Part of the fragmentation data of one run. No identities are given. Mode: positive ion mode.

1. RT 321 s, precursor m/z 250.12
236.139: 100% | 232.039: 89%
233.068: 51% | 242.211: 37%
218.969: 24% | 204.050: 18%
206.133: 16% | 222.072: 14%
205.041: 14% | 192.098: 13%
231.047: 8% | 226.993: 7%
235.185: 7% | 208.044: 6%
193.091: 5% | 218.031: 5%
98.006: 5% | 210.238: 4%
220.961: 3% | 206.982: 3%
190.089: 3% | 191.068: 3%
136.102: 3% | 180.112: 3%
214.957: 2% | 178.033: 2%
152.100: 2% | 203.084: 2%

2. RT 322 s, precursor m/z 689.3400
670.975: 100% | 652.866: 21%
645.095: 17% | 671.488: 13%
672.028: 11% | 576.376: 10%
627.787: 9% | 565.249: 9%
600.197: 9% | 595.698: 6%
571.948: 6% | 654.239: 6%
673.150: 6% | 437.496: 6%
473.782: 5% | 655.247: 5%
560.207: 4% | 200.056: 4%
656.986: 4% | 293.157: 4%
393.219: 4% | 501.822: 4%
556.226: 4% | 551.103: 4%
408.380: 3% | 617.032: 3%
250.755: 3% | 680.323: 3%

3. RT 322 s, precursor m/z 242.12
224.089: 100% | 112.003: 35%
196.081: 21% | 225.083: 19%
156.103: 12% | 82.047: 11%
182.008: 11% | 206.058: 10%
214.165: 10% | 211.073: 9%
181.077: 8% | 94.048: 8%
197.025: 7% | 198.125: 7%
184.032: 6% | 199.998: 6%
210.000: 6% | 223.114: 5%
185.820: 4% | 132.127: 4%
155.063: 4% | 206.832: 4%
153.945: 4% | 233.127: 4%
109.941: 4% | 142.930: 4%
135.899: 4% | 144.138: 4%

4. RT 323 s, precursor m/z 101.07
82.879: 100% | 58.937: 71%
73.961: 45% | 83.894: 28%
73.032: 14% | 71.930: 10%

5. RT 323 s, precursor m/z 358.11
340.042: 100% | 340.982: 34%
339.189: 27% | 312.094: 12%
322.944: 12% | 322.125: 12%
314.240: 10% | 313.036: 8%
298.057: 7% | 296.895: 5%
294.135: 5% | 321.253: 4%
348.738: 4% | 311.036: 4%
330.150: 3% | 296.030: 3%
282.005: 3% | 270.236: 3%
305.120: 3% | 261.111: 3%
269.059: 2% | 313.681: 2%
267.164: 2% | 304.092: 2%

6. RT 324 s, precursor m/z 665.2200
647.069: 100% | 629.340: 20%
621.170: 17% | 603.315: 14%
600.997: 9% | 646.257: 9%
655.724: 9% | 647.727: 8%
620.103: 8% | 601.981: 6%
612.153: 6% | 247.121: 5%
630.359: 4% | 474.137: 4%
594.224: 3% | 366.144: 3%
645.167: 3% | 605.441: 3%
619.051: 3% | 549.317: 3%
532.498: 3% | 514.491: 3%
648.665: 2% | 501.505: 2%
610.972: 2% | 416.185: 2%
273.034: 2% | 503.163: 2%

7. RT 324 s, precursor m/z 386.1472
368.069: 100% | 368.957: 29%
350.204: 18% | 340.112: 12%
351.077: 12% | 342.093: 9%
306.250: 4% | 322.147: 4%
341.074: 4% | 354.252: 3%
357.984: 3% | 333.269: 3%
254.078: 3% | 326.208: 3%
322.999: 3% | 343.159: 2%
212.121: 2% | 296.958: 2%
324.235: 2%

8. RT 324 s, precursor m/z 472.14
454.126: 100% | 453.086: 53%
455.035: 49% | 436.937: 35%
436.055: 30% | 426.228: 19%
435.142: 13% | 428.321: 13%
427.161: 12% | 418.995: 9%
410.112: 9% | 411.036: 6%
392.216: 5% | 351.077: 5%
332.122: 5% | 418.163: 4%
450.076: 4% | 412.193: 4%
374.175: 4% | 425.197: 4%
383.123: 4% | 443.912: 4%
449.369: 3% | 382.174: 3%
391.026: 3% | 390.025: 3%
462.732: 3% | 381.111: 3%

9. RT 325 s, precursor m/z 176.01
157.869: 100% | 129.976: 36%
147.924: 12% | 130.958: 8%
140.141: 8% | 132.134: 8%
109.010: 7% | 134.175: 7%
133.144: 7% | 144.027: 6%
159.076: 6% | 115.105: 6%
149.023: 5% | 101.860: 4%
74.067: 4% | 126.055: 3%
122.074: 3% | 157.045: 3%
67.101: 3% | 136.075: 3%
156.033: 3% | 150.933: 3%
160.974: 3% | 88.059: 2%

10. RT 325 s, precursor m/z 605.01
587.130: 100% | 586.157: 68%
569.173: 31% | 561.035: 19%
560.097: 13% | 588.059: 13%
559.312: 12% | 595.671: 10%
568.577: 10% | 541.152: 9%
558.081: 9% | 545.355: 9%
551.029: 9% | 543.722: 8%
567.789: 8% | 541.985: 8%
506.183: 7% | 543.057: 6%
570.071: 6% | 476.550: 4%
447.241: 4% | 572.143: 4%
323.051: 4% | 479.273: 4%
574.369: 3% | 525.358: 3%
444.063: 3% | 463.251: 3%

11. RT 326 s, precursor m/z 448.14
430.092: 100% | 430.995: 49%
412.960: 32% | 429.105: 24%
404.153: 17% | 412.065: 16%
402.155: 15% | 403.137: 9%
439.454: 8% | 386.056: 6%
394.781: 5% | 385.218: 5%
358.290: 5% | 405.282: 4%
342.284: 4% | 418.299: 4%
384.072: 3% | 419.958: 3%
411.200: 3% | 306.084: 3%
368.054: 3% | 441.839: 2%
388.718: 2% | 387.129: 2%
360.226: 2% | 273.175: 2%
350.089: 2%

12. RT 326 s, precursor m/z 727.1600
709.033: 100% | 691.066: 35%
709.901: 35% | 552.399: 21%
683.238: 21% | 695.398: 18%
690.264: 16% | 674.070: 16%
708.191: 16% | 422.237: 14%
539.199: 13% | 715.031: 11%
437.135: 9% | 717.761: 9%
302.071: 9% | 455.166: 9%
666.133: 8% | 529.807: 8%
443.134: 7% | 491.046: 7%
364.220: 7% | 662.888: 7%
595.263: 6% | 612.219: 6%
680.592: 6% | 463.118: 6%
557.602: 6% | 638.091: 6%

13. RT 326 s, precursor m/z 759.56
742.090: 100% | 741.168: 73%
723.102: 53% | 719.929: 38%
696.821: 24% | 713.231: 23%
715.854: 20% | 740.573: 20%
677.365: 19% | 357.116: 18%
679.039: 17% | 687.021: 16%
742.767: 15% | 715.286: 15%
320.840: 14% | 379.183: 14%
506.361: 14% | 308.885: 12%
697.326: 12% | 572.260: 12%
443.239: 12% | 737.339: 12%
453.168: 11% | 724.335: 11%
361.057: 11% | 728.241: 11%
667.258: 11% | 261.135: 11%

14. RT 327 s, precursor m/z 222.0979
147.984: 100% | 101.974: 28%
204.082: 20% | 179.912: 7%
129.943: 6% | 72.899: 5%
203.105: 4% | 158.061: 3%
146.982: 3% | 161.950: 2%
83.884: 2%

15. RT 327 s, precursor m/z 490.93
473.115: 100% | 472.149: 77%
455.008: 43% | 446.010: 18%
474.095: 16% | 444.991: 13%
454.126: 12% | 447.193: 11%
436.959: 9% | 192.098: 6%
429.135: 6% | 410.261: 6%
428.069: 5% | 455.993: 5%
482.020: 4% | 409.034: 4%
291.088: 4% | 429.984: 3%
363.156: 3% | 462.397: 3%
237.051: 3% | 220.078: 3%
426.962: 3% | 426.097: 3%
190.917: 3% | 431.182: 3%
411.225: 2% | 463.314: 2%

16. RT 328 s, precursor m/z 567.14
549.118: 100% | 548.090: 41%
550.193: 18% | 531.237: 18%
530.343: 12% | 531.944: 10%
504.128: 10% | 523.219: 10%
506.222: 9% | 520.948: 8%
504.691: 7% | 469.188: 7%
503.248: 5% | 513.027: 4%
529.827: 4% | 524.441: 4%
513.931: 4% | 457.214: 3%
505.200: 3% | 557.746: 3%
508.902: 3% | 507.105: 3%
456.002: 3% | 335.991: 3%
487.173: 3% | 478.502: 3%
276.251: 2% | 477.792: 2%

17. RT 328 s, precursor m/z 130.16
73.882: 100% | 112.926: 73%
87.924: 44% | 111.940: 44%
102.073: 29% | 56.972: 18%
84.020: 18% | 86.945: 17%
71.886: 10% | 84.997: 10%
86.069: 6% | 103.045: 5%
58.989: 3% | 69.959: 3%

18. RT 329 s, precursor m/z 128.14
110.988: 100% | 82.931: 23%
100.988: 14% | 71.915: 12%
109.872: 8% | 99.977: 7%
85.988: 7% | 87.036: 3%
84.993: 3%

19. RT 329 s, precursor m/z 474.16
456.076: 100% | 456.994: 63%
438.873: 44% | 455.075: 33%
438.091: 16% | 429.182: 15%
430.061: 12% | 464.658: 9%
427.120: 8% | 412.058: 7%
436.974: 7% | 428.109: 7%
420.882: 7% | 411.110: 6%
410.372: 5% | 431.108: 5%
443.938: 4% | 413.129: 4%
415.328: 4% | 402.100: 4%
392.834: 3% | 385.856: 3%
374.962: 3% | 372.193: 3%
394.111: 3% | 442.089: 3%
330.995: 3% | 443.105: 2%

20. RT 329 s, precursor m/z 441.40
423.061: 100% | 424.062: 40%
404.981: 18% | 397.198: 10%
395.188: 8% | 379.079: 6%
405.998: 5% | 377.084: 5%
396.192: 5% | 380.153: 4%
382.267: 3% | 398.146: 3%
432.477: 3% | 387.124: 3%
425.087: 3% | 388.138: 3%
326.147: 2% | 351.922: 2%
270.142: 2%

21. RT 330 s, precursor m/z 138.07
95.909: 100% | 109.873: 59%
119.883: 37% | 120.878: 33%
96.912: 22% | 111.066: 19%
81.995: 10% | 95.073: 7%
69.006: 3% | 109.065: 3%

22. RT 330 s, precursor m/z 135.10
88.862: 100% | 116.959: 59%
72.894: 46%

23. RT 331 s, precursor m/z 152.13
134.949: 100% | 109.995: 16%
124.075: 14% | 133.949: 13%
111.052: 7% | 108.970: 6%
96.006: 5% | 112.012: 4%
131.108: 4% | 124.972: 3%
82.910: 3%

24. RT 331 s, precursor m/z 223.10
147.972: 100% | 205.025: 42%
149.027: 32% | 101.995: 31%
204.054: 22% | 176.968: 16%
178.075: 12% | 163.041: 10%
130.067: 7% | 179.977: 7%
103.123: 7% | 180.988: 6%
206.052: 6% | 179.033: 6%
207.020: 5% | 195.084: 4%
147.081: 4% | 164.053: 3%
130.992: 3% | 194.032: 3%
162.181: 3% | 105.092: 3%
187.028: 2%

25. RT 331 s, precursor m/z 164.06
121.902: 100% | 146.885: 43%
57.907: 27% | 86.972: 18%
82.926: 16% | 145.945: 11%
104.899: 11% | 112.907: 10%
106.983: 7% | 136.038: 7%
100.937: 4% | 72.877: 4%
155.119: 3% | 98.018: 3%
80.913: 3% | 127.983: 2%

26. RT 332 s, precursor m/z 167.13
110.972: 100% | 148.964: 28%
125.089: 23% | 139.928: 21%
150.089: 16% | 126.053: 9%
121.053: 7% | 139.058: 7%
123.940: 3% | 107.130: 2%
59.014: 2%

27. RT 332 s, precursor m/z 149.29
131.030: 100% | 121.020: 70%
132.066: 37% | 119.067: 23%
121.971: 21% | 140.111: 20%
104.968: 18% | 109.846: 12%
72.986: 10% | 106.080: 8%
112.952: 6% | 99.083: 5%
84.911: 4% | 108.946: 4%
89.957: 3% | 101.045: 3%
86.864: 2%

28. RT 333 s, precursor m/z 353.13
335.010: 100% | 336.107: 19%
307.039: 10% | 317.065: 10%
309.168: 8% | 334.200: 8%
308.179: 5% | 293.134: 5%
292.189: 4% | 291.086: 4%
318.089: 3% | 325.126: 3%
289.196: 2% | 321.047: 2%
290.103: 2%

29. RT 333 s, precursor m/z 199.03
181.011: 100% | 97.014: 51%
82.940: 40% | 163.041: 31%
95.073: 30% | 158.023: 28%
121.009: 25% | 106.937: 25%
80.886: 22% | 68.892: 20%
110.966: 20% | 113.942: 20%
92.965: 19% | 85.907: 15%
124.994: 15% | 128.043: 14%
155.993: 13% | 99.907: 13%
139.049: 12% | 179.963: 12%
70.933: 11% | 66.896: 10%
181.953: 10% | 135.051: 10%
171.040: 10% | 153.024: 9%
72.025: 9% | 78.887: 9%

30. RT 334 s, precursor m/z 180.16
162.017: 100% | 162.973: 31%
152.040: 25% | 137.968: 20%
133.951: 19% | 110.043: 9%
137.094: 9% | 153.129: 8%
123.927: 7% | 138.961: 7%
120.992: 5% | 136.048: 5%
58.907: 4% | 112.101: 4%
87.889: 4% | 158.987: 4%
121.889: 3% | 101.917: 3%
98.136: 3% | 169.007: 3%
84.097: 2% | 140.069: 2%

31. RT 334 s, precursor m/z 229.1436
211.069: 100% | 212.089: 22%
146.898: 21% | 198.082: 15%
128.887: 15% | 193.087: 10%
220.223: 8% | 182.995: 7%
200.994: 7% | 186.905: 6%
169.023: 5% | 166.202: 5%
210.083: 4% | 184.968: 4%
159.141: 4% | 167.156: 3%
156.173: 3% | 115.904: 3%
202.179: 3% | 155.195: 3%
196.781: 2% | 142.152: 2%
165.079: 2% | 170.033: 2%

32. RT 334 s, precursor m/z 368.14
350.143: 100% | 351.089: 39%
349.097: 33% | 322.026: 11%
323.027: 10% | 332.063: 8%
332.986: 6% | 324.319: 6%
321.084: 5% | 306.218: 5%
308.136: 5% | 359.360: 3%
307.178: 3% | 302.986: 3%
339.294: 3% | 279.173: 3%
336.370: 3% | 280.122: 3%
305.046: 2% | 340.258: 2%
291.179: 2% | 304.241: 2%
326.082: 2% | 330.954: 2%
314.190: 2% | 266.154: 2%
325.218: 2% | 238.101: 2%

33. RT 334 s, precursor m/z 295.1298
277.025: 100% | 277.995: 17%
249.141: 15% | 251.162: 12%
276.146: 12% | 259.064: 11%
179.068: 8% | 248.200: 5%
233.232: 5% | 231.151: 5%
266.965: 5% | 234.115: 4%
221.100: 4% | 286.113: 4%
250.085: 4% | 235.181: 4%
253.127: 3% | 137.057: 3%
232.116: 3% | 196.152: 2%
207.158: 2% | 259.945: 2%

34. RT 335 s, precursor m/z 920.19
901.576: 100% | 902.254: 86%
786.087: 48% | 855.407: 39%
845.450: 35% | 900.836: 33%
875.372: 31% | 402.029: 31%
883.055: 28% | 866.013: 26%
454.315: 26% | 756.734: 25%
800.043: 25% | 450.316: 24%
531.286: 24% | 847.986: 23%
432.681: 22% | 891.978: 21%
774.149: 21% | 708.482: 19%
395.061: 19% | 801.050: 18%
550.810: 17% | 892.823: 15%
898.727: 15% | 832.364: 15%
548.566: 15% | 429.177: 14%

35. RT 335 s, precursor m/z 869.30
851.172: 100% | 852.050: 40%
869.306: 32% | 695.713: 24%
494.311: 18% | 713.695: 17%
409.192: 14% | 768.002: 13%
447.840: 13% | 824.664: 13%
679.230: 11% | 408.369: 10%
825.246: 10% | 563.590: 10%
562.967: 10% | 833.179: 9%
545.271: 9% | 540.244: 9%
426.071: 9% | 683.326: 8%
809.783: 8% | 466.347: 7%
839.284: 7% | 467.245: 7%
789.325: 6% | 833.876: 6%
390.172: 6% | 701.460: 6%

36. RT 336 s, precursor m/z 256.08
181.972: 100% | 149.940: 99%
101.963: 90% | 238.077: 61%
237.073: 27% | 179.971: 17%
239.106: 17% | 103.045: 15%
209.973: 15% | 212.032: 13%
83.886: 12% | 241.113: 12%
181.073: 10% | 129.984: 9%
209.126: 8% | 195.940: 7%
222.066: 7% | 224.151: 6%
220.077: 6% | 227.287: 6%
214.151: 5% | 223.192: 5%
211.132: 5% | 195.070: 5%
213.051: 5% | 164.055: 4%
228.082: 4% | 219.068: 4%

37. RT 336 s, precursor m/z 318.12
300.165: 100% | 300.983: 58%
272.093: 18% | 282.892: 16%
274.175: 11% | 290.079: 9%
256.173: 8% | 309.334: 8%
282.026: 8% | 272.951: 7%
230.134: 5% | 299.038: 5%
238.112: 5% | 235.204: 4%
258.192: 4% | 245.157: 3%
228.253: 3% | 255.023: 3%
289.195: 3% | 261.206: 3%
254.107: 3% | 259.189: 3%
271.123: 3% | 286.162: 3%
248.000: 2% | 276.284: 2%
218.972: 2% | 190.014: 2%

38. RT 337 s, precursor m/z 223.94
149.943: 100% | 205.980: 62%
205.014: 47% | 147.942: 45%
149.035: 43% | 101.923: 25%
177.023: 18% | 178.013: 14%
163.012: 13% | 165.065: 12%
207.002: 11% | 181.936: 10%
195.020: 9% | 179.112: 9%
103.089: 8% | 181.023: 8%
164.001: 7% | 75.939: 6%
180.115: 4% | 182.930: 3%
129.971: 3% | 195.986: 3%
83.889: 3% | 131.988: 3%
159.082: 3% | 96.115: 3%
134.834: 3% | 200.898: 3%

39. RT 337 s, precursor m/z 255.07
101.909: 100% | 179.914: 35%
237.092: 16% | 102.961: 12%
222.013: 11% | 83.916: 11%
235.987: 11% | 161.895: 8%
180.960: 7% | 129.983: 4%
147.985: 4% | 212.122: 3%
238.015: 3% | 170.026: 3%
209.054: 2% | 158.031: 2%
210.051: 2%

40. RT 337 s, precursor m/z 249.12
231.003: 100% | 203.051: 36%
232.134: 25% | 221.013: 18%
204.071: 13% | 205.084: 12%
230.069: 12% | 189.050: 11%
207.199: 9% | 190.216: 8%
219.067: 8% | 239.914: 7%
191.087: 6% | 193.054: 5%
136.056: 5% | 232.990: 4%
202.165: 4% | 98.055: 4%
175.870: 4% | 161.136: 4%
216.876: 4% | 177.175: 4%
213.216: 4% | 222.137: 4%
175.011: 3% | 177.942: 3%
220.107: 3% | 159.941: 3%

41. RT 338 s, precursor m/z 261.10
219.018: 100% | 242.980: 48%
244.012: 19% | 131.973: 17%
215.161: 11% | 233.119: 11%
217.109: 10% | 242.176: 8%
155.993: 8% | 216.006: 6%
218.165: 6% | 85.931: 5%
201.046: 5% | 251.974: 4%
224.971: 3% | 176.187: 3%
201.985: 3% | 186.859: 3%
228.973: 3% | 232.054: 2%
203.138: 2%

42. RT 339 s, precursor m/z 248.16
230.046: 100% | 231.026: 33%
203.055: 28% | 202.173: 24%
204.105: 16% | 219.066: 10%
160.076: 9% | 206.043: 8%
189.088: 8% | 135.951: 8%
205.027: 7% | 177.146: 7%
200.994: 6% | 233.107: 6%
200.255: 6% | 212.066: 6%
220.123: 5% | 188.095: 5%
159.133: 5% | 147.991: 5%
232.138: 5% | 216.174: 4%
190.175: 4% | 161.992: 4%
191.997: 4% | 174.090: 3%
197.115: 3% | 216.980: 3%

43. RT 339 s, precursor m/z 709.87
691.079: 100% | 692.207: 70%
673.490: 28% | 665.285: 18%
666.248: 16% | 679.034: 12%
693.063: 12% | 674.966: 9%
586.459: 9% | 701.065: 9%
663.280: 8% | 674.425: 8%
664.179: 7% | 470.266: 7%
648.137: 7% | 672.770: 6%
337.160: 6% | 627.295: 6%
647.186: 6% | 257.033: 6%
603.606: 5% | 328.133: 5%
670.700: 5% | 650.675: 5%
412.246: 5% | 457.946: 4%
349.096: 4% | 484.768: 4%

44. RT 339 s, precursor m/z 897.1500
878.454: 100% | 879.136: 82%
835.164: 73% | 674.800: 43%
558.419: 37% | 852.278: 36%
460.039: 30% | 588.171: 30%
779.197: 28% | 860.179: 27%
769.965: 26% | 843.178: 25%
528.479: 24% | 824.601: 23%
474.232: 20% | 846.184: 20%
790.586: 20% | 880.020: 20%
673.084: 19% | 714.923: 19%
665.235: 19% | 545.697: 18%
382.987: 18% | 738.258: 17%
394.069: 16% | 849.807: 16%
877.936: 16% | 551.424: 15%

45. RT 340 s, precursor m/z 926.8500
751.454: 100% | 745.983: 84%
908.453: 77% | 780.239: 70%
445.811: 59% | 864.492: 54%
726.207: 50% | 904.256: 48%
882.492: 47% | 792.142: 46%
475.031: 44% | 390.023: 44%
621.099: 39% | 727.179: 33%
412.223: 28% | 556.033: 28%
611.135: 27% | 907.946: 27%
562.497: 26% | 865.890: 26%
370.281: 25% | 449.975: 25%
590.095: 24% | 810.343: 23%
636.231: 22% | 656.364: 22%
395.364: 20% | 909.364: 19%

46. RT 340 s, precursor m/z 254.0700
101.985: 100% | 179.928: 40%
83.926: 11% | 236.034: 10%
161.992: 7% | 129.987: 5%
211.892: 5% | 148.005: 4%
157.967: 3% | 170.001: 3%
235.141: 2%

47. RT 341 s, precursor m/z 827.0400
809.107: 100% | 791.241: 20%
737.345: 17% | 783.358: 16%
512.493: 11% | 724.964: 10%
747.068: 10% | 428.445: 10%
631.306: 10% | 790.379: 10%
808.096: 10% | 472.092: 9%
551.116: 9% | 810.072: 8%
716.187: 8% | 499.070: 7%
388.335: 7% | 777.070: 7%
494.230: 7% | 706.326: 6%
437.912: 6% | 746.332: 6%
820.436: 6% | 773.892: 5%
817.234: 5% | 597.893: 5%
412.331: 5% | 418.930: 5%

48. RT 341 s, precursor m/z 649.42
631.012: 100% | 632.149: 57%
605.227: 23% | 606.173: 16%
618.158: 14% | 633.135: 11%
613.076: 10% | 596.064: 9%
595.174: 8% | 603.117: 8%
585.774: 8% | 569.045: 7%
342.359: 7% | 470.790: 7%
587.166: 6% | 326.337: 6%
603.987: 6% | 640.661: 6%
564.292: 6% | 609.813: 6%
627.646: 5% | 614.302: 5%
411.360: 5% | 559.609: 4%
571.110: 4% | 589.272: 4%
561.068: 4% | 639.878: 4%

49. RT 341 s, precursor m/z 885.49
866.970: 100% | 392.237: 41%
842.911: 35% | 805.453: 24%
668.943: 22% | 854.302: 19%
840.784: 18% | 680.305: 18%
867.577: 17% | 385.226: 15%
849.424: 15% | 325.169: 14%
755.344: 14% | 638.352: 14%
628.181: 13% | 847.341: 12%
841.496: 12% | 795.155: 11%
437.247: 11% | 774.450: 10%
825.816: 10% | 821.234: 10%
823.114: 10% | 433.920: 9%
400.293: 9% | 463.412: 9%
876.416: 9% | 738.375: 9%

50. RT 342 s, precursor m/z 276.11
232.048: 100% | 257.990: 94%
259.054: 16% | 230.125: 15%
257.155: 8% | 266.843: 7%
248.061: 7% | 216.047: 7%
157.997: 7% | 213.986: 6%
130.057: 6% | 240.986: 6%
218.984: 6% | 218.139: 5%
231.161: 5% | 216.977: 4%
240.109: 4% | 233.109: 4%
234.096: 3% | 243.976: 3%
202.088: 3% | 220.160: 3%
187.127: 2% | 253.235: 2%
189.988: 2% | 264.270: 2%
203.959: 2%

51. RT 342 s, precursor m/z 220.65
203.052: 100% | 202.082: 68%
177.036: 21% | 177.966: 20%
192.080: 15% | 176.098: 15%
204.130: 14% | 174.065: 14%
192.936: 14% | 178.968: 14%
190.189: 12% | 175.029: 12%
191.215: 8% | 160.159: 7%
116.105: 7% | 164.093: 6%
160.977: 6% | 134.025: 5%
162.133: 5% | 147.964: 5%
113.964: 5% | 184.005: 5%
135.861: 5% | 184.918: 4%
189.087: 4% | 139.147: 4%
138.011: 4% | 123.120: 4%

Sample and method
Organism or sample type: Spheciospongia vesparium
Mass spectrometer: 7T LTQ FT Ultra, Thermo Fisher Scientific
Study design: Dissolved organic matter in reef seawater was profiled to test how sponge metabolism changes its composition. Seawater entering (inhalant) and exiting (exhalent) two Caribbean sponge species was compared with off reef seawater.
Sample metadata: material: seawater dissolved organic matter extract; setting: near-shore hard bottom reef; method: reverse phase LC, positive ESI, FT-ICR; treatment: exhalent seawater
Study: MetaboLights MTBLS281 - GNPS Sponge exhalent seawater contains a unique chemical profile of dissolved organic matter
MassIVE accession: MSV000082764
